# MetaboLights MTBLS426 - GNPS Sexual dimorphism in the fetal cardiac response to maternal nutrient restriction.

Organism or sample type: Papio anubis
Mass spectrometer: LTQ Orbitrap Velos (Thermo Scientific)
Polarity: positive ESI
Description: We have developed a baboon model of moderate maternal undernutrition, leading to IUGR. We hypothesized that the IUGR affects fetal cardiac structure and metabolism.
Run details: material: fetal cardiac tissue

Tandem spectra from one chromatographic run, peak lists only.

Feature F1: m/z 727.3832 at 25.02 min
184.0973,856; 333.2645,84; 367.3530,119; 403.3687,95;
425.2662,75; 451.4846,90; 461.2529,83; 469.8877,107;
482.6530,84; 493.4511,75; 580.8109,77; 584.8392,94;
586.3768,210; 597.7617,83; 603.6111,96; 629.7222,365;
633.6575,130; 642.7526,113; 649.7807,97; 651.4019,151;
652.5911,81; 659.1988,79; 667.6818,513; 668.7128,1000;
669.7368,580; 675.5909,122; 677.6357,274; 679.0328,147;
683.9536,78; 689.8914,82; 691.7012,368; 695.9530,229;
697.0995,76; 702.1438,308; 709.7290,391; 710.7076,195

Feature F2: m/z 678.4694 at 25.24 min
184.0170,1000; 412.2013,60; 491.4742,64; 505.4653,43;
537.5445,86; 646.5626,71; 660.5829,137; 661.6027,85

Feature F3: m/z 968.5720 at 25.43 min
422.2864,142; 439.3585,126; 467.3423,423; 513.5148,141;
563.3145,128; 634.6445,166; 680.5255,171; 709.6627,323;
712.5602,321; 720.5425,180; 724.4678,132; 725.6805,503;
738.7898,154; 756.7769,124; 777.3264,147; 783.6835,419;
823.6931,246; 834.8505,136; 838.3977,156; 845.6125,192;
881.6135,143; 883.4943,163; 884.6424,148; 889.7100,172;
891.9117,189; 907.7797,257; 909.6171,827; 910.6082,218;
915.7853,121; 918.8718,135; 932.8110,197; 936.6682,292;
937.4681,313; 940.3116,185; 949.3506,120; 950.5266,1000

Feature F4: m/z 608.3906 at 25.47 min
341.3499,1000; 392.4195,101; 449.4503,269; 464.3744,129;
467.4684,505; 482.3900,416; 590.4670,677; 591.4974,61

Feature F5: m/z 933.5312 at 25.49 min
341.2921,128; 517.5450,62; 565.4092,45; 583.4083,45;
637.6249,52; 649.2671,50; 655.5590,507; 673.5605,1000;
748.6090,43; 897.5622,151; 915.5963,271

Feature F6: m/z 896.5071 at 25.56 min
341.3685,221; 439.4091,1000; 493.4502,84; 562.4266,83;
577.5640,44; 580.5919,130; 595.5786,42; 639.5717,42;
700.5879,58; 711.7366,105; 736.6154,81; 755.6237,255;
778.7576,42; 808.7455,48; 809.6799,50; 837.6853,224;
860.6188,220; 864.7477,55; 878.0260,67; 878.6675,758

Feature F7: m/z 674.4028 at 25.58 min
184.0088,106; 341.3912,42; 533.4791,62; 551.5862,176;
581.4345,217; 624.4832,1000; 631.4722,190; 656.5098,171

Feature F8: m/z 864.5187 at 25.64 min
95.0852,45; 155.0105,48; 177.0905,51; 184.0731,1000;
185.0768,43; 201.0916,45; 229.0854,46; 267.2678,41;
341.3045,525; 395.3149,69; 439.3418,372; 563.3931,291

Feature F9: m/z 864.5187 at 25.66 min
341.3274,336; 439.3914,375; 485.4305,57; 533.4592,62;
562.4730,101; 563.4817,336; 569.4556,225; 577.6249,66;
580.4530,97; 587.4594,65; 607.5867,72; 679.6531,110;
686.5551,145; 704.5314,251; 705.7396,103; 710.4309,65;
718.6100,46; 723.6037,429; 728.6028,70; 746.5752,59;
782.5635,74; 805.4882,105; 828.6142,135; 830.6669,65;
832.7307,55; 846.6302,1000; 847.3517,40

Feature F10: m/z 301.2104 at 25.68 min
109.0727,78; 143.0213,46; 165.1883,56; 183.0048,65;
213.1946,67; 227.2143,170; 241.2169,148; 243.1013,151;
256.1901,184; 273.2571,68; 283.2406,1000; 284.2801,239;
290.0654,114

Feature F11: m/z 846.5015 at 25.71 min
184.0914,123; 341.4077,111; 390.3437,155; 439.4935,69;
630.6523,44; 661.7470,147; 669.7275,47; 674.6212,78;
686.7257,76; 687.7050,140; 702.6349,45; 705.7502,288;
728.7535,69; 748.7251,98; 758.6359,41; 778.7800,44;
786.6784,48; 787.6618,201; 792.6796,47; 796.7434,81;
810.6408,156; 812.6912,90; 814.8656,92; 828.6635,1000

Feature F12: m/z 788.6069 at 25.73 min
183.9774,594; 307.2037,94; 364.3571,47; 407.3059,68;
425.3486,40; 530.2627,57; 548.2880,45; 603.5768,207;
647.6675,72; 729.6648,151; 752.5081,58; 770.6154,1000;
771.6642,192
